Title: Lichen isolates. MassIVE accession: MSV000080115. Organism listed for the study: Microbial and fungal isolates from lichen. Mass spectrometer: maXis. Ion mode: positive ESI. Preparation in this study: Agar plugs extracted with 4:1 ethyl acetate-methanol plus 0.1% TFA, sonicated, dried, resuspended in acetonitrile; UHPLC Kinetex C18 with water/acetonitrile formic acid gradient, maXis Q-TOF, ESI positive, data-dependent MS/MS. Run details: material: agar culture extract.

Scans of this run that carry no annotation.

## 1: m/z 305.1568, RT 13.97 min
Top (>70%): 305.1564
Mid (10-30%): 303.1382
Low (<10%): 110.8525 / 112.0291 / 117.0709 / 122.0587 / 141.9457 / 167.0394 / 191.8766 / 202.0516 / 210.8910 / 245.0436 / 247.0198 / 248.8908 / 255.9899 / 263.8900 / 275.0533 / 282.0656 / 286.1887 / 287.0581 / 288.0402 / 290.0332 / 302.2358

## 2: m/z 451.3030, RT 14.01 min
Top (>70%): 451.3040
Mid (10-30%): 229.0404
Low (<10%): 117.0905 / 177.1218 / 211.1252 / 214.0273 / 219.1679 / 232.0793 / 233.0815 / 263.1637 / 264.2267 / 281.3444 / 283.9142 / 300.1396 / 307.1034 / 313.2733 / 315.2167 / 329.1739 / 342.8102 / 361.0481 / 369.3204 / 373.3513 / 385.2823 / 391.1961 / 407.2217 / 410.8399 / 430.2629 / 433.1991 / 443.9946 / 448.3205

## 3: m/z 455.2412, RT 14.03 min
Top (>70%): 455.2402
Mid (10-30%): 229.0468 / 452.3070
Low (<10%): 121.0998 / 179.9752 / 201.0571 / 214.0213 / 214.9657 / 221.7831 / 226.9525 / 227.0485 / 232.0716 / 233.0861 / 234.0747 / 294.0297 / 302.9665 / 313.2784 / 340.1288 / 344.8730 / 367.7115 / 374.1937 / 375.2300 / 382.7078 / 386.2866 / 388.0920 / 390.4324 / 402.0721 / 414.2514 / 423.6700 / 430.1923 / 437.2178 / 451.3213 / 453.2501

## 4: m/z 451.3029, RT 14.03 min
Top (>70%): 451.3015
Mid (10-30%): 229.0470
Low (<10%): 123.1033 / 140.1447 / 153.0632 / 161.1301 / 164.0740 / 173.0750 / 177.1242 / 232.0704 / 233.0740 / 248.9443 / 249.1296 / 263.1530 / 319.3110 / 352.3609 / 370.1582 / 389.1906 / 407.6989 / 415.2344 / 425.3021 / 432.3747 / 435.3928 / 438.7549 / 448.7626

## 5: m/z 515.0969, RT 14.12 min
Top (>70%): 515.0972
Mid (10-30%): 231.0316 / 469.0975 / 497.0839 / 498.0826
Low (<10%): 134.0924 / 175.0773 / 179.0658 / 183.1046 / 184.0735 / 199.0779 / 203.0355 / 231.1121 / 243.0676 / 244.0789 / 252.0966 / 261.9697 / 262.0831 / 272.0906 / 303.1145 / 372.9625 / 415.2362 / 427.0731 / 439.0892 / 441.1016 / 450.5519 / 451.0783 / 454.0603 / 456.0862 / 466.0758 / 470.0949 / 483.0776 / 487.0971 / 487.7921 / 511.8226 / 513.4158

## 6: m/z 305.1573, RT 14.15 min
Top (>70%): 305.1585
Mid (10-30%): 198.8982
Low (<10%): 106.0790 / 166.9854 / 176.0583 / 190.8716 / 208.8784 / 211.8575 / 230.0211 / 235.0561 / 243.1127 / 252.0944 / 265.9016 / 284.7931 / 287.2064 / 303.1261 / 303.1951

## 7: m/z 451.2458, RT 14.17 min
Top (>70%): 451.2424
Low (<10%): 142.0266 / 148.8695 / 185.0870 / 186.7968 / 196.0875 / 197.1117 / 225.0319 / 229.0509 / 230.0516 / 282.2766 / 313.2687 / 337.2172 / 338.9408 / 341.2422 / 352.1147 / 353.0602 / 357.8671 / 358.8203 / 359.2125 / 374.1093 / 375.2227 / 393.2457 / 395.7045 / 404.3345 / 419.2123 / 426.7732 / 431.3948 / 446.1527 / 449.1848

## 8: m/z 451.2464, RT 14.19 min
Top (>70%): 451.2450
Low (<10%): 121.0671 / 161.0241 / 173.0792 / 183.0268 / 229.0412 / 237.1330 / 253.9278 / 313.2679 / 352.9070 / 363.9471 / 372.2178 / 398.7789 / 403.8065 / 419.2234 / 420.2199 / 431.1841 / 433.1245 / 449.3168

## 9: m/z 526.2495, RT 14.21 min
Top (>70%): 292.0937
High (30-70%): 238.1225
Mid (10-30%): 118.0768 / 260.1085 / 291.1702 / 293.1010 / 297.1096 / 433.1889 / 484.0067 / 526.2505
Low (<10%): 61.9873 / 105.0303 / 122.0655 / 123.0681 / 130.0829 / 139.0419 / 158.9673 / 184.0730 / 211.1110 / 256.1432 / 283.2338 / 288.9669 / 291.9621 / 298.1087 / 341.2974 / 346.9722 / 365.1783 / 369.2708 / 370.2429 / 377.3320 / 378.3211 / 385.0597 / 397.1074 / 410.4568 / 415.1969 / 459.2206

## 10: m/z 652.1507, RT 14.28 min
Top (>70%): 238.1214
Mid (10-30%): 105.0328 / 239.1265 / 355.0493 / 356.0562 / 591.1618 / 606.1389 / 607.1426
Low (<10%): 91.0490 / 103.9762 / 117.0702 / 122.0566 / 200.9780 / 204.8195 / 220.0023 / 221.9995 / 240.1314 / 252.0470 / 256.1301 / 264.0776 / 279.0365 / 280.0371 / 296.0492 / 301.1021 / 325.0397 / 373.0592 / 441.0748 / 469.0865 / 494.4569 / 496.1933 / 498.0038 / 515.1021 / 560.1294 / 561.1324 / 578.1494 / 592.1771

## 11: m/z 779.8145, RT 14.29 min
Top (>70%): 238.1227 / 526.2029 / 526.7027
Mid (10-30%): 239.1237 / 527.2035 / 528.1968 / 577.1612 / 578.1642
Low (<10%): 105.0331 / 294.0743 / 315.0647 / 344.0864 / 365.2771 / 417.8405 / 427.1473 / 430.0853 / 433.0374 / 507.2273 / 526.5983 / 527.6996 / 528.7010 / 529.2130 / 530.2094 / 530.2493 / 531.1893 / 532.1943 / 545.1691 / 560.1563 / 563.1852 / 571.6044 / 579.1522 / 595.1526 / 672.3543 / 708.0593 / 739.6562 / 779.8139

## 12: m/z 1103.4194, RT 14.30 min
Top (>70%): 529.2080
High (30-70%): 530.2123
Mid (10-30%): 292.0941 / 531.2158 / 597.2017
Low (<10%): 67.0281 / 74.0689 / 191.8961 / 193.2218 / 238.1086 / 239.1231 / 260.1068 / 290.2640 / 293.0828 / 294.0977 / 295.0806 / 303.7433 / 351.0212 / 403.4865 / 424.8551 / 527.7499 / 532.2281 / 545.1839 / 546.1696 / 551.1958 / 564.1848 / 577.1341 / 592.2056 / 593.2014 / 595.2540 / 598.1859 / 847.3165 / 1035.4355 / 1036.4397 / 1036.4833 / 1076.3237

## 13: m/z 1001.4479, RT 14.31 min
Top (>70%): 495.2235 / 529.2094
High (30-70%): 496.2249
Mid (10-30%): 258.1091 / 292.0928 / 530.2092
Low (<10%): 238.1259 / 259.1121 / 260.1031 / 261.1120 / 293.0978 / 496.4272 / 497.2302 / 531.2124 / 1001.4521

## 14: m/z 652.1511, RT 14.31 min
Top (>70%): 238.1212
High (30-70%): 279.0315
Mid (10-30%): 146.1201 / 239.1236 / 327.0356 / 328.0586 / 526.7029 / 560.1228 / 606.1405 / 607.1527
Low (<10%): 122.0588 / 123.0657 / 132.9977 / 150.1299 / 220.0053 / 240.0009 / 254.0194 / 256.1269 / 275.0336 / 278.0522 / 280.0305 / 281.0386 / 287.8984 / 294.0604 / 296.0366 / 312.0969 / 373.0533 / 439.1259 / 468.7848 / 475.3187 / 508.2628 / 529.2113 / 563.1793 / 578.8500 / 591.1977 / 648.5803

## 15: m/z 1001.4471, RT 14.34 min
Top (>70%): 495.2244 / 529.2091
High (30-70%): 292.0944 / 496.2270 / 530.2083
Mid (10-30%): 258.1072 / 260.1040 / 293.0966 / 497.2361 / 531.2185
Low (<10%): 184.0717 / 204.1422 / 238.1213 / 239.1199 / 245.9107 / 251.9744 / 257.3228 / 259.1100 / 261.1046 / 262.1097 / 263.1212 / 274.0872 / 291.8394 / 375.2224 / 436.6729 / 493.3998 / 504.0627 / 512.7959 / 520.3371 / 523.2145 / 524.2658 / 529.2761 / 531.3006 / 533.2230 / 880.6547 / 999.8653

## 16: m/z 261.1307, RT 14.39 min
Top (>70%): 261.1324
Low (<10%): 116.9873 / 118.9284 / 179.0796 / 183.1185 / 189.1547 / 189.9109 / 192.9566 / 196.8131 / 200.0907 / 259.1209

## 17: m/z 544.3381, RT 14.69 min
Top (>70%): 544.3362
High (30-70%): 485.2649
Mid (10-30%): 146.9821 / 339.2877 / 542.3196
Low (<10%): 121.0996 / 147.9865 / 160.9454 / 181.1624 / 184.0752 / 219.1749 / 238.1220 / 246.9413 / 247.2447 / 249.0695 / 256.1329 / 263.1110 / 270.2795 / 286.1816 / 288.2864 / 337.1323 / 337.2674 / 338.9656 / 340.2947 / 377.7783 / 378.0801 / 381.7888 / 406.6942 / 411.1011 / 420.6881 / 423.2720 / 431.0052 / 483.2496 / 486.2709 / 541.3312 / 541.4202

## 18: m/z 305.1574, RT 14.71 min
Top (>70%): 305.1559
Low (<10%): 234.1232 / 271.3392 / 275.1259 / 276.8949 / 277.1035 / 282.1591 / 283.8868 / 285.8755 / 286.1347 / 287.0545 / 290.1788 / 303.2365

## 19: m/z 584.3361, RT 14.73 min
Top (>70%): 584.3322
Mid (10-30%): 525.2575
Low (<10%): 146.9825 / 175.1536 / 199.1228 / 226.9553 / 261.0427 / 287.0429 / 289.1964 / 293.2212 / 304.9858 / 321.1735 / 345.2387 / 367.9861 / 379.2888 / 397.0471 / 401.2627 / 420.1702 / 455.7162 / 459.3353 / 472.7400 / 487.9458 / 497.1111 / 526.2633 / 526.8669 / 527.2568 / 530.3126 / 547.0295 / 555.3375 / 557.1023 / 562.2972 / 569.2911 / 581.2751 / 581.3215 / 581.4738 / 582.0975

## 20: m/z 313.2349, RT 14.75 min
Top (>70%): 313.2345
Low (<10%): 82.9716 / 83.1094 / 175.2117 / 183.9729 / 189.0147 / 193.1083 / 208.9447 / 215.9152 / 230.8490 / 240.0980 / 243.1904 / 252.8915 / 257.1569 / 271.1690 / 296.1255 / 311.0219 / 311.2064

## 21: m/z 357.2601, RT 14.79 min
Top (>70%): 357.2606
Mid (10-30%): 315.1545
Low (<10%): 112.8859 / 131.0536 / 137.8963 / 146.0198 / 207.1329 / 213.0786 / 233.9648 / 259.0558 / 315.2548 / 316.1492 / 317.0065 / 317.0951 / 333.4079 / 340.9620 / 353.3960

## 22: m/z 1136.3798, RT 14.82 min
Top (>70%): 1104.3456
High (30-70%): 1058.3527 / 1105.3582
Mid (10-30%): 136.0743 / 199.1452 / 231.0238 / 383.1026 / 411.0736 / 411.2708 / 426.0900 / 439.1124 / 452.1051 / 455.0875 / 456.1021 / 639.1507 / 650.1187 / 654.0856 / 656.1321 / 658.1457 / 668.1110 / 669.1180 / 672.1517 / 687.1238 / 697.1197 / 699.1855 / 715.1583 / 716.1713 / 779.1985 / 815.2211 / 880.2025 / 923.2459 / 1072.2954 / 1077.3553 / 1086.3342 / 1087.3361 / 1106.3571

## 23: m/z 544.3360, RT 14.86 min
Top (>70%): 544.3378
Mid (10-30%): 146.9830 / 485.2604 / 511.0364 / 542.3161
Low (<10%): 147.9822 / 153.1448 / 159.0870 / 163.0359 / 184.8869 / 216.9522 / 219.9793 / 222.7540 / 254.1026 / 256.1339 / 272.0881 / 275.3018 / 276.0552 / 277.1409 / 306.2290 / 330.2115 / 339.2881 / 340.3095 / 363.8906 / 421.2044 / 441.2400 / 483.2625 / 486.2676 / 488.1189 / 495.7779 / 498.1472 / 498.5071 / 513.7802 / 517.0923 / 525.3074 / 529.0730

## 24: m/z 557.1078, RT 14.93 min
Top (>70%): 557.1128
High (30-70%): 526.0893
Mid (10-30%): 62.0783 / 261.0360 / 296.1607 / 329.1637 / 340.0821 / 346.1097 / 469.0938 / 482.0742 / 482.1092 / 483.0536 / 498.0969 / 510.0586 / 511.0672 / 524.0697 / 525.0765 / 527.0922 / 528.0438 / 539.1028 / 540.0940
Low (<10%): 124.9790 / 156.9615 / 185.0197 / 235.1058 / 241.0573 / 255.0618 / 272.0752 / 313.0339 / 385.2636 / 465.0791 / 494.0382 / 496.0766 / 509.9440 / 554.0319 / 554.4096

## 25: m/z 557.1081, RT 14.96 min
Top (>70%): 557.1050
High (30-70%): 526.0921
Mid (10-30%): 215.0681 / 223.7767 / 270.0495 / 285.0656 / 455.3305 / 484.0723 / 496.0770 / 497.0831 / 499.1020 / 510.0523 / 510.8512 / 511.0724 / 524.0770 / 525.0853 / 527.0852 / 539.0916
Low (<10%): 147.0827 / 158.0002 / 231.0373 / 233.2018 / 299.1508 / 321.2525 / 395.2692 / 411.0901 / 427.1145 / 443.8268 / 470.0790 / 471.0893 / 483.0712 / 495.1747 / 498.1110 / 509.3992 / 512.1251 / 512.3007

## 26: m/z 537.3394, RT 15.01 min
Top (>70%): 537.3393
Mid (10-30%): 470.7090 / 501.3587 / 535.3808
Low (<10%): 184.0680 / 195.0020 / 207.9993 / 271.8348 / 279.0056 / 322.8811 / 372.3289 / 442.7538 / 447.0737 / 471.7675 / 495.2099 / 512.1698 / 514.3116 / 534.3452

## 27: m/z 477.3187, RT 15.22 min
Top (>70%): 477.3177
Low (<10%): 103.0589 / 147.1937 / 172.0852 / 229.0473 / 237.1460 / 238.1526 / 239.1538 / 252.8757 / 263.1584 / 264.1632 / 281.1698 / 291.6831 / 321.3251 / 324.8152 / 337.2680 / 338.2538 / 348.4194 / 378.2899 / 378.7159 / 379.0103 / 380.6627 / 394.7943 / 396.3262 / 404.2303 / 412.8108 / 421.3654 / 423.2443 / 427.1884 / 436.9725 / 442.0045 / 454.2480 / 459.3952 / 461.4310 / 462.4348 / 475.1758

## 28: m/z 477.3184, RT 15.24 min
Top (>70%): 477.3185
Low (<10%): 173.0790 / 219.1736 / 225.1337 / 226.9496 / 233.0710 / 233.1074 / 237.1433 / 241.8762 / 256.7836 / 263.1569 / 264.1812 / 281.1673 / 286.0239 / 319.8376 / 321.3208 / 322.3677 / 323.2245 / 337.2698 / 340.7237 / 349.3338 / 367.9483 / 395.2372 / 399.9200 / 405.1871 / 411.7639 / 419.4040 / 421.3537 / 422.3580 / 446.1903 / 461.4238 / 462.4344 / 462.5658 / 464.6700 / 469.4574 / 475.2825

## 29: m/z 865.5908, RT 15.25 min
Top (>70%): 865.5895
High (30-70%): 227.1776
Mid (10-30%): 159.0860 / 199.1819 / 229.1858 / 267.2373 / 272.1748 / 300.1711 / 322.2555 / 340.2581 / 341.2578 / 350.2374 / 369.2322 / 408.3178 / 409.1993 / 413.2556 / 414.2596 / 453.3555 / 481.3137 / 499.3017 / 499.3423 / 521.4269 / 526.3378 / 528.3335 / 548.4182 / 594.4083 / 639.4269 / 707.4630
Low (<10%): 182.9997 / 239.8530 / 254.1242 / 527.3303 / 532.2996 / 706.5503 / 708.4938 / 822.9524

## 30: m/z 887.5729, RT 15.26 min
Top (>70%): 887.5743
Low (<10%): 129.9964 / 135.0043 / 178.0498 / 226.9494 / 265.9624 / 301.1359 / 313.2053 / 313.9384 / 322.0374 / 345.9085 / 381.2762 / 385.7311 / 401.0271 / 406.1289 / 521.2721 / 612.2980 / 614.6495 / 637.5571 / 642.3605 / 673.4635 / 686.7249 / 709.9398 / 717.6074 / 726.3779 / 769.1187 / 798.2351 / 807.1727 / 826.2783 / 846.1166 / 848.7355 / 859.5668 / 882.4980 / 885.2850 / 885.8951

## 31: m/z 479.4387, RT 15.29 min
Top (>70%): 479.4383
High (30-70%): 461.4292
Mid (10-30%): 321.3250 / 322.3310 / 421.3631 / 422.3729 / 462.4304 / 476.3091 / 477.3139
Low (<10%): 66.0152 / 116.1147 / 145.1053 / 184.0325 / 202.0774 / 221.1406 / 225.1424 / 226.1679 / 227.1599 / 237.0870 / 237.1330 / 263.1700 / 300.7481 / 301.1473 / 302.9530 / 322.6918 / 327.0900 / 337.2712 / 338.2812 / 350.2498 / 381.3428 / 399.2361 / 410.0899 / 441.2874 / 447.1581 / 476.0094 / 477.4190

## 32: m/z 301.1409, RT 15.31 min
Top (>70%): 301.1399
Mid (10-30%): 245.0768
Low (<10%): 184.8789 / 191.0565 / 217.8503 / 225.8929 / 233.8774 / 275.7577 / 275.9792 / 279.7814 / 280.2676 / 283.1773 / 294.7237 / 299.1513 / 299.1995

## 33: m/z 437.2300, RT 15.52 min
Top (>70%): 437.2297
Mid (10-30%): 229.0450
Low (<10%): 64.9393 / 102.0391 / 107.9672 / 130.9400 / 153.1273 / 158.9647 / 173.0791 / 184.0594 / 196.7848 / 204.1451 / 226.7458 / 230.0557 / 240.9053 / 243.2433 / 251.8608 / 261.1524 / 261.3293 / 268.9515 / 290.0639 / 301.1437 / 303.1538 / 305.8315 / 306.8591 / 345.0072 / 366.9946 / 371.0742 / 379.7197 / 381.2726 / 413.1910 / 419.0862 / 419.2289 / 420.2401 / 434.8574 / 435.1635

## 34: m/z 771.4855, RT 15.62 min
Top (>70%): 771.4912
Low (<10%): 184.0674 / 200.9557 / 226.9495 / 232.0696 / 249.9820 / 270.9760 / 301.1335 / 337.2722 / 337.8536 / 353.9772 / 391.9091 / 396.2631 / 495.2367 / 507.4337 / 540.7968 / 554.6447 / 556.8452 / 589.5108 / 660.9822 / 661.1000 / 669.5912 / 680.3361 / 682.8615 / 685.3790 / 726.8245 / 767.5146

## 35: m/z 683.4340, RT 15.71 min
Top (>70%): 683.4308
Low (<10%): 165.9971 / 184.8868 / 198.9773 / 223.1015 / 226.9477 / 243.1473 / 279.7045 / 303.8649 / 308.9689 / 320.2903 / 337.0201 / 337.1443 / 357.9991 / 359.2165 / 362.2520 / 369.0110 / 401.3428 / 403.3589 / 409.8242 / 416.1664 / 419.1845 / 454.8214 / 461.3517 / 576.7365 / 597.3287 / 607.7571 / 614.3794 / 620.7797 / 625.3453 / 625.6838 / 643.0934 / 663.4615 / 672.9898 / 679.4645 / 680.9492

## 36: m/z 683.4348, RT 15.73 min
Top (>70%): 683.4328
Low (<10%): 135.1502 / 155.0717 / 255.0834 / 259.1268 / 295.1504 / 295.1948 / 306.1100 / 316.9718 / 319.8378 / 346.0533 / 353.0340 / 362.9149 / 379.1537 / 420.1872 / 421.2281 / 498.7596 / 530.0294 / 545.1514 / 547.2678 / 589.0950 / 590.3855 / 597.3212 / 610.7582 / 619.1982 / 635.6045 / 637.7087 / 673.8000 / 675.3560 / 680.5331 / 681.3329

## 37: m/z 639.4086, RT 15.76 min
Top (>70%): 639.4083
Low (<10%): 156.0695 / 181.0528 / 214.1174 / 239.1599 / 255.0578 / 255.1627 / 265.2497 / 272.1432 / 306.1446 / 329.1699 / 355.1835 / 377.2104 / 384.1186 / 385.8134 / 391.7706 / 392.0938 / 398.7546 / 401.2066 / 463.8294 / 500.8817 / 514.1624 / 550.1346 / 553.2806 / 553.3033 / 554.2784 / 564.0441 / 593.1060 / 610.3250 / 623.0419 / 637.0097

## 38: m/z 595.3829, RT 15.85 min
Top (>70%): 595.3799
Low (<10%): 141.0885 / 155.0636 / 199.0946 / 200.0928 / 226.9612 / 243.1183 / 247.1009 / 257.3001 / 263.0885 / 273.1255 / 303.1463 / 312.2055 / 320.8666 / 331.3106 / 345.7897 / 347.1753 / 350.1894 / 355.0030 / 365.2307 / 391.2030 / 396.6623 / 410.8712 / 439.9265 / 469.2615 / 509.2538 / 528.9794 / 544.9039 / 561.5031 / 564.3270 / 568.7943 / 590.9114 / 592.0829 / 592.3008 / 592.4932 / 593.8519

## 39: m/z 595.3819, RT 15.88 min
Top (>70%): 595.3795
Mid (10-30%): 593.4847
Low (<10%): 153.0165 / 156.0548 / 174.0808 / 200.0984 / 202.0830 / 243.1192 / 244.1288 / 265.1495 / 283.1969 / 283.7766 / 299.3023 / 313.2128 / 329.1955 / 372.7286 / 377.2649 / 385.0987 / 393.7116 / 409.1111 / 409.7554 / 433.1617 / 461.2059 / 469.3370 / 493.0157 / 501.1851 / 509.2884 / 521.4500 / 543.9485 / 592.4979

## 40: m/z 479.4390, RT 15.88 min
Top (>70%): 479.4363
Mid (10-30%): 117.0732 / 125.1100 / 163.0052 / 225.1391 / 321.3166 / 421.3425 / 422.3728 / 461.4229 / 462.4249
Low (<10%): 98.0518 / 129.9830 / 141.1030 / 185.1005 / 210.1145 / 216.0119 / 273.7448 / 293.7638 / 297.2296 / 302.7936 / 303.8231 / 322.3343 / 327.2267 / 334.2669 / 342.3019 / 349.2708 / 383.2262 / 402.3040 / 420.2834 / 423.3714 / 437.0768 / 439.3099 / 464.4258 / 476.7392 / 477.3478 / 477.4174
